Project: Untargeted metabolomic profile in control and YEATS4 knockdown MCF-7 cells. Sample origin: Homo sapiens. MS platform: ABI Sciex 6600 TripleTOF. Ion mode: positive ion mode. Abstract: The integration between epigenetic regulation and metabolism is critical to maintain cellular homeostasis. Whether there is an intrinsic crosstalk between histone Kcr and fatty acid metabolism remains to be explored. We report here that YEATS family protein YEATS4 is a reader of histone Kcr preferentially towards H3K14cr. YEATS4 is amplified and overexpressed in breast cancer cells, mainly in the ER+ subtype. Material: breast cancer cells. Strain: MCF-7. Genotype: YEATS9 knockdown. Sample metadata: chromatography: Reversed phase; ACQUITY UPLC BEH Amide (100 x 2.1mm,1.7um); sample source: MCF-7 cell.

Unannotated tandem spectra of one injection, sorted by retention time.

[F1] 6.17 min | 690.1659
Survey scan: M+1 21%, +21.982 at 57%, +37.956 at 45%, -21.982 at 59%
    238.057 <70>
    254.033 <28>
    260.037 <999>
    383.047 <56>
    408.025 <70>
    414.037 <42>
    429.108 <28>
    469.096 <145>
    473.061 <28>
    475.102 <958>
    497.097 <56>
    596.562 <28>
    684.164 <42>
    690.162 <70>

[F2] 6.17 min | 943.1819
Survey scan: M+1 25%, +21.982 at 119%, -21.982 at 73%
    260.033 <36>
    475.096 <31>
    513.050 <36>
    667.061 <47>
    728.114 <999>
    943.187 <347>

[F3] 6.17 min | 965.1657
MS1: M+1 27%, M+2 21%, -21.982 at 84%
    40.971 <9>
    130.882 <9>
    147.117 <9>
    245.781 <9>
    312.185 <9>
    322.114 <9>
    448.296 <9>
    483.184 <9>
    497.072 <9>
    513.063 <9>
    535.103 <9>
    548.769 <9>
    552.152 <9>
    553.239 <9>
    566.942 <9>
    628.017 <9>
    642.611 <9>
    647.830 <9>
    667.014 <9>
    679.156 <9>
    682.412 <9>
    702.016 <9>
    728.118 <180>
    740.415 <9>
    748.256 <9>
    749.094 <9>
    749.259 <9>
    750.106 <125>
    750.233 <9>
    768.539 <9>
    802.048 <9>
    843.024 <9>
    904.083 <50>
    942.932 <17>
    943.174 <139>
    965.175 <999>

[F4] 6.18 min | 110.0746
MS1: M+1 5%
    40.933 <37>
    41.041 <37>
    42.035 <86>
    43.044 <37>
    45.061 <43>
    46.071 <86>
    47.025 <37>
    47.950 <37>
    49.059 <129>
    50.031 <37>
    52.054 <37>
    54.034 <86>
    55.044 <43>
    56.053 <773>
    57.966 <37>
    59.992 <37>
    64.096 <37>
    66.035 <479>
    67.044 <43>
    68.051 <37>
    69.046 <43>
    70.042 <37>
    71.038 <37>
    72.057 <37>
    75.977 <37>
    77.055 <37>
    77.993 <37>
    79.075 <37>
    81.047 <324>
    82.054 <395>
    83.064 <999>
    83.979 <37>
    84.976 <37>
    92.038 <43>
    93.047 <584>
    98.010 <43>

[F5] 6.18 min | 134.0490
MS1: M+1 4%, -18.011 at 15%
    40.000 <63>
    42.045 <63>
    43.019 <978>
    44.022 <63>
    45.035 <63>
    46.030 <502>
    46.973 <63>
    47.947 <63>
    54.044 <63>
    55.050 <63>
    56.049 <73>
    61.031 <73>
    61.929 <63>
    62.953 <63>
    64.930 <146>
    66.035 <63>
    68.049 <63>
    70.033 <708>
    71.010 <73>
    71.935 <63>
    73.096 <73>
    74.027 <999>
    75.033 <73>
    77.055 <63>
    81.024 <73>
    83.072 <73>
    86.064 <73>
    88.041 <293>
    93.050 <146>
    95.059 <63>
    95.897 <63>
    97.004 <63>
    99.006 <63>
    107.050 <73>
    109.060 <73>
    110.073 <146>

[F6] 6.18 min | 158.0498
    41.008 <61>
    43.018 <999>
    44.987 <61>
    46.030 <122>
    53.003 <122>
    56.051 <122>
    56.966 <61>
    60.045 <245>
    68.048 <61>
    70.032 <591>
    71.012 <245>
    72.089 <61>
    74.024 <184>
    75.936 <61>
    81.047 <61>
    82.054 <122>
    83.062 <360>
    84.068 <184>
    85.072 <61>
    88.042 <533>
    93.045 <306>
    94.049 <122>
    95.052 <122>
    98.025 <245>
    99.010 <526>
    105.061 <61>
    110.075 <550>
    111.080 <122>
    112.083 <245>
    112.985 <52>
    113.982 <52>
    116.040 <61>
    116.871 <52>
    116.998 <52>
    118.923 <52>
    152.154 <61>

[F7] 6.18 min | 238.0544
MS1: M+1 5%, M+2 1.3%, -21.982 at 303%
    115.041 <85>
    120.969 <34>
    146.000 <24>
    176.997 <88>
    195.011 <999>

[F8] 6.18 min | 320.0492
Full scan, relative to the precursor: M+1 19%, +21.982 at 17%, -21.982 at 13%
    40.065 <23>
    42.038 <23>
    43.924 <23>
    44.051 <999>
    51.940 <23>
    62.064 <47>
    84.050 <47>
    88.025 <23>
    98.975 <23>
    100.080 <23>
    115.043 <47>
    120.069 <47>
    125.000 <47>
    130.055 <23>
    142.056 <23>
    154.059 <23>
    156.069 <23>
    162.026 <47>
    170.037 <23>
    176.999 <23>
    195.014 <326>
    202.970 <23>
    204.052 <23>
    205.104 <23>
    219.023 <271>
    237.034 <47>
    240.982 <47>
    244.776 <23>
    253.160 <23>
    258.996 <117>
    267.259 <23>
    271.098 <23>
    277.022 <23>
    279.046 <47>
    292.951 <23>
    298.760 <23>

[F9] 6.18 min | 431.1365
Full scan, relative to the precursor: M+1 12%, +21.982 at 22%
    44.051 <443>
    62.062 <265>
    173.024 <37>
    198.058 <279>
    216.071 <999>

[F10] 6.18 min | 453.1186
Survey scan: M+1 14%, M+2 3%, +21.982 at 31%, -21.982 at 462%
    176.995 <105>
    195.009 <591>
    198.058 <28>
    216.071 <94>
    238.055 <999>

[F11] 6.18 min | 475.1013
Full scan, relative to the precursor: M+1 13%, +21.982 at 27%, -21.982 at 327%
    167.981 <81>
    177.001 <24>
    195.011 <120>
    198.979 <182>
    238.055 <170>
    260.035 <999>

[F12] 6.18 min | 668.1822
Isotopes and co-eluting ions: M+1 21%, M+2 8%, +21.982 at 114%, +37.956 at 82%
    176.995 <21>
    195.009 <41>
    198.981 <21>
    216.071 <37>
    238.052 <999>
    260.037 <99>
    361.059 <21>
    392.041 <57>
    453.111 <367>
    475.102 <35>

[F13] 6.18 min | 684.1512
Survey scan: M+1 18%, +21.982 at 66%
    216.079 <26>
    238.059 <72>
    254.037 <50>
    346.969 <26>
    377.047 <32>
    408.031 <315>
    426.054 <32>
    453.096 <32>
    469.081 <999>
    684.146 <134>

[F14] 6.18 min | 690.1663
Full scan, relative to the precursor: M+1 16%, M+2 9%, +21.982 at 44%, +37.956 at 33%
    198.987 <27>
    238.055 <52>
    260.035 <999>
    321.985 <27>
    383.055 <36>
    408.037 <36>
    414.029 <70>
    469.081 <101>
    475.099 <746>
    497.094 <27>
    684.138 <27>
    690.158 <85>

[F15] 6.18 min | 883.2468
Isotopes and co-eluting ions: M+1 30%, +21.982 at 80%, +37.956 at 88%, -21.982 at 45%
    238.059 <119>
    260.037 <32>
    431.125 <26>
    453.117 <999>
    475.109 <38>
    607.139 <26>
    668.183 <801>
    883.241 <71>

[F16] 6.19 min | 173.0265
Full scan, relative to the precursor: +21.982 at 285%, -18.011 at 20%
    42.036 <59>
    43.018 <68>
    50.019 <59>
    55.055 <68>
    56.017 <68>
    57.040 <68>
    59.888 <59>
    66.075 <59>
    67.881 <59>
    69.019 <59>
    70.068 <342>
    71.061 <68>
    72.043 <59>
    73.896 <59>
    80.976 <273>
    83.050 <68>
    95.089 <68>
    98.986 <999>
    110.063 <59>
    116.096 <68>
    121.871 <68>
    125.000 <59>
    125.101 <59>
    126.865 <59>
    128.113 <59>
    129.060 <59>
    131.845 <59>
    135.112 <59>
    135.881 <59>
    138.179 <59>
    139.042 <59>
    140.911 <59>
    141.974 <59>
    143.972 <59>
    145.901 <59>
    146.952 <59>

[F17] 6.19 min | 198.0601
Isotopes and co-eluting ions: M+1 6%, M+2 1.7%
    42.034 <28>
    44.051 <776>
    46.031 <28>
    60.045 <28>
    68.050 <28>
    69.037 <28>
    70.067 <999>
    74.026 <83>
    81.037 <41>
    86.064 <41>
    88.041 <168>
    95.063 <28>
    96.997 <28>
    98.976 <147>
    101.851 <28>
    109.030 <28>
    113.073 <173>
    114.059 <41>
    116.041 <28>
    153.069 <41>

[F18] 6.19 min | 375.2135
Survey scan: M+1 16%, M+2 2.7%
    60.049 <75>
    70.068 <201>
    72.083 <30>
    74.063 <60>
    84.045 <30>
    86.060 <60>
    104.111 <30>
    112.089 <90>
    113.076 <45>
    114.057 <60>
    115.089 <75>
    116.073 <145>
    129.116 <30>
    130.068 <182>
    133.100 <30>
    147.080 <60>
    155.089 <30>
    157.100 <30>
    158.095 <406>
    172.112 <30>
    173.094 <30>
    175.123 <458>
    183.084 <30>
    185.097 <45>
    199.114 <30>
    200.117 <30>
    202.128 <60>
    227.122 <75>
    245.132 <189>
    259.161 <60>
    262.160 <60>
    333.192 <45>
    339.193 <45>
    340.180 <75>
    357.205 <172>
    375.218 <999>

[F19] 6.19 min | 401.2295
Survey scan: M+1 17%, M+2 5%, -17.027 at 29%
    70.067 <230>
    102.056 <68>
    112.088 <91>
    114.104 <45>
    115.094 <68>
    116.073 <459>
    130.053 <91>
    140.085 <91>
    155.088 <45>
    158.098 <68>
    175.127 <45>
    186.014 <174>
    192.969 <45>
    197.130 <45>
    197.989 <113>
    210.976 <68>
    213.127 <45>
    226.124 <45>
    227.116 <68>
    245.130 <45>
    251.120 <154>
    254.017 <91>
    255.158 <123>
    258.173 <91>
    265.983 <91>
    268.154 <68>
    269.135 <45>
    286.167 <144>
    304.170 <277>
    322.013 <175>
    340.025 <307>
    342.182 <91>
    358.042 <145>
    375.220 <158>
    383.228 <68>
    401.227 <999>

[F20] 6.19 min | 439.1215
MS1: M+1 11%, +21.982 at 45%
    44.050 <251>
    62.061 <251>
    69.890 <50>
    89.862 <50>
    110.023 <50>
    116.076 <50>
    126.074 <100>
    130.047 <50>
    147.078 <50>
    177.862 <50>
    184.078 <50>
    197.114 <50>
    198.058 <391>
    213.133 <100>
    216.073 <999>
    219.762 <100>
    224.049 <151>
    230.084 <50>
    235.113 <50>
    242.068 <268>
    251.073 <50>
    254.006 <50>
    255.062 <50>
    255.163 <100>
    262.955 <50>
    268.147 <50>
    273.069 <100>
    278.992 <100>
    283.799 <50>
    285.108 <251>
    286.169 <50>
    335.018 <201>
    353.026 <201>
    358.035 <100>
    401.235 <201>
    439.122 <151>

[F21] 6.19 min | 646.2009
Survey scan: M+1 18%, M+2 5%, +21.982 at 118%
    44.052 <30>
    62.064 <30>
    198.060 <75>
    216.071 <999>
    410.035 <45>
    428.043 <30>
    431.134 <103>
    461.176 <30>
    469.081 <30>
    471.077 <45>

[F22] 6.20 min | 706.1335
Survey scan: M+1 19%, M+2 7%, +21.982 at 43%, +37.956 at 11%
    195.011 <21>
    216.069 <42>
    238.059 <53>
    254.030 <32>
    258.123 <21>
    276.010 <129>
    337.960 <32>
    368.953 <53>
    399.020 <32>
    430.011 <233>
    431.136 <21>
    491.065 <999>
    491.956 <21>
    584.021 <21>
    645.079 <42>
    688.118 <21>
    706.140 <249>

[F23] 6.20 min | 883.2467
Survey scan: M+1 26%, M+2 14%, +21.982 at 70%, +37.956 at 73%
    216.075 <27>
    238.055 <113>
    431.136 <36>
    453.123 <999>
    491.075 <47>
    607.122 <36>
    668.176 <756>
    883.241 <76>

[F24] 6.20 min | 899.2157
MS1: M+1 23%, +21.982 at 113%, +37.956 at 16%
    238.050 <24>
    453.123 <44>
    469.087 <89>
    623.089 <31>
    668.158 <71>
    684.153 <999>

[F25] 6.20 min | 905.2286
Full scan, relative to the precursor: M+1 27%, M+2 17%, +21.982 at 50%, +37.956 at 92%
    238.063 <22>
    260.044 <22>
    453.120 <22>
    475.103 <493>
    629.088 <51>
    684.160 <126>
    690.154 <999>
    905.228 <132>

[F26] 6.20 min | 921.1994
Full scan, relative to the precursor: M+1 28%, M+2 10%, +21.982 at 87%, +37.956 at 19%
    475.093 <22>
    491.072 <99>
    645.075 <25>
    690.173 <57>
    706.133 <999>

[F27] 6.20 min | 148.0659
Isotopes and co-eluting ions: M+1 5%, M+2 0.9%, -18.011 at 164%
    41.041 <78>
    56.053 <249>
    84.048 <999>

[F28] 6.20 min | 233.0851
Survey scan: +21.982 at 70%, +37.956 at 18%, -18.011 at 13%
    56.051 <179>
    72.048 <24>
    74.026 <54>
    84.047 <999>
    88.041 <29>
    134.052 <22>

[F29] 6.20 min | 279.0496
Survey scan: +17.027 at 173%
    57.070 <111>
    81.037 <33>
    84.046 <22>
    85.049 <22>
    97.027 <22>
    98.978 <33>
    114.054 <22>
    121.034 <22>
    124.994 <33>
    130.052 <55>
    140.991 <22>
    149.028 <999>
    155.980 <22>
    162.064 <22>
    163.998 <22>
    180.080 <22>
    201.052 <118>
    208.069 <33>
    219.023 <85>

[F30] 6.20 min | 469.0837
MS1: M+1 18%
    54.980 <70>
    57.070 <70>
    61.048 <70>
    63.936 <70>
    85.030 <70>
    117.906 <70>
    149.029 <279>
    162.146 <70>
    167.148 <70>
    180.082 <70>
    192.981 <70>
    197.985 <70>
    201.058 <70>
    209.137 <70>
    210.980 <139>
    234.910 <70>
    250.106 <70>
    254.030 <209>
    260.826 <70>
    285.020 <139>
    290.951 <139>
    301.150 <70>
    308.958 <139>
    315.976 <209>
    322.000 <70>
    333.990 <209>
    337.177 <70>
    346.966 <682>
    364.990 <999>
    377.049 <70>
    383.000 <279>
    390.020 <139>
    394.745 <70>
    398.952 <70>
    408.034 <451>
    426.042 <139>

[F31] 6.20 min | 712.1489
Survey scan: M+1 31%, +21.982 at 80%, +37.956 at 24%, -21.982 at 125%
    238.059 <60>
    254.028 <25>
    260.039 <70>
    346.971 <25>
    436.006 <25>
    497.079 <999>
    651.093 <45>

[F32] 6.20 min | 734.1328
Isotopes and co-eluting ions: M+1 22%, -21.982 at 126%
    181.977 <14>
    238.053 <28>
    254.954 <14>
    256.984 <14>
    257.198 <14>
    257.846 <14>
    258.119 <14>
    260.039 <56>
    291.114 <14>
    305.797 <28>
    329.169 <14>
    330.031 <14>
    410.653 <14>
    412.412 <14>
    414.415 <14>
    418.148 <14>
    425.381 <14>
    434.680 <14>
    436.023 <14>
    442.249 <14>
    455.925 <14>
    476.172 <14>
    487.518 <14>
    497.082 <335>
    501.730 <14>
    503.091 <14>
    519.123 <14>
    521.463 <14>
    571.297 <28>
    576.677 <14>
    588.604 <14>
    602.929 <14>
    604.317 <14>
    673.082 <42>
    712.143 <56>
    734.134 <999>

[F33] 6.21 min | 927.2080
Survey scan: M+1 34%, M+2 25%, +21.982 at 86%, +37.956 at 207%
    238.053 <24>
    348.085 <80>
    439.119 <39>
    497.088 <264>
    651.089 <52>
    712.147 <999>
    786.219 <24>
    786.475 <24>
    866.154 <24>
    927.217 <310>

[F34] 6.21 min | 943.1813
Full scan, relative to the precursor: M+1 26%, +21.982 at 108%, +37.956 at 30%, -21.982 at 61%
    513.069 <42>
    667.069 <59>
    712.147 <80>
    728.114 <999>
    927.221 <33>
    943.191 <370>

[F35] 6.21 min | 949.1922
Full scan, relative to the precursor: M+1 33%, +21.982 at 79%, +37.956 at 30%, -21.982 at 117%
    497.091 <14>
    550.947 <21>
    611.997 <34>
    673.049 <21>
    728.126 <109>
    734.141 <484>
    789.374 <14>
    843.469 <14>
    888.147 <34>
    943.174 <61>
    943.481 <21>
    949.187 <999>

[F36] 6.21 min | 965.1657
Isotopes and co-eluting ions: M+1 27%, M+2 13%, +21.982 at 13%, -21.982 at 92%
    216.073 <8>
    566.938 <16>
    627.992 <16>
    689.036 <8>
    728.095 <12>
    734.141 <25>
    750.110 <97>
    904.112 <32>
    927.208 <8>
    949.187 <39>
    949.543 <8>
    965.171 <999>

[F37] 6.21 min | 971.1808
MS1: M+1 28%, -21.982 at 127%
    70.964 <16>
    244.015 <8>
    273.936 <8>
    314.115 <8>
    316.789 <8>
    337.686 <16>
    362.379 <8>
    371.920 <8>
    382.194 <8>
    397.472 <8>
    412.061 <8>
    414.266 <16>
    417.849 <8>
    448.990 <8>
    450.208 <8>
    459.102 <8>
    497.072 <23>
    508.109 <8>
    513.066 <8>
    513.951 <8>
    566.918 <8>
    619.166 <8>
    623.300 <8>
    649.427 <8>
    651.767 <8>
    701.011 <8>
    726.924 <16>
    734.137 <48>
    750.110 <23>
    756.204 <8>
    763.836 <8>
    824.165 <16>
    904.091 <23>
    910.136 <16>
    965.171 <221>
    971.192 <999>

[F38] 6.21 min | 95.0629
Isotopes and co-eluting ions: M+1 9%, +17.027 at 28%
    40.066 <285>
    41.040 <666>
    42.012 <285>
    43.957 <285>
    46.074 <333>
    46.999 <285>
    49.951 <333>
    51.058 <285>
    54.036 <999>
    57.048 <285>
    57.897 <285>
    59.091 <285>
    61.910 <285>
    64.091 <285>
    66.992 <285>
    68.056 <333>
    70.073 <285>
    70.953 <285>
    77.089 <333>
    78.914 <285>
    83.020 <285>
    84.021 <285>
    84.976 <285>
    89.990 <285>
    92.007 <285>
    95.063 <666>

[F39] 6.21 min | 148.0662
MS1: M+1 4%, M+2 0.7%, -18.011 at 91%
    41.040 <159>
    56.051 <437>
    84.047 <999>

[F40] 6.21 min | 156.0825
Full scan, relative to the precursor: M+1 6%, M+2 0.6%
    56.051 <114>
    68.051 <30>
    81.047 <63>
    82.054 <170>
    83.063 <647>
    84.047 <90>
    93.047 <383>
    95.062 <69>
    110.075 <999>
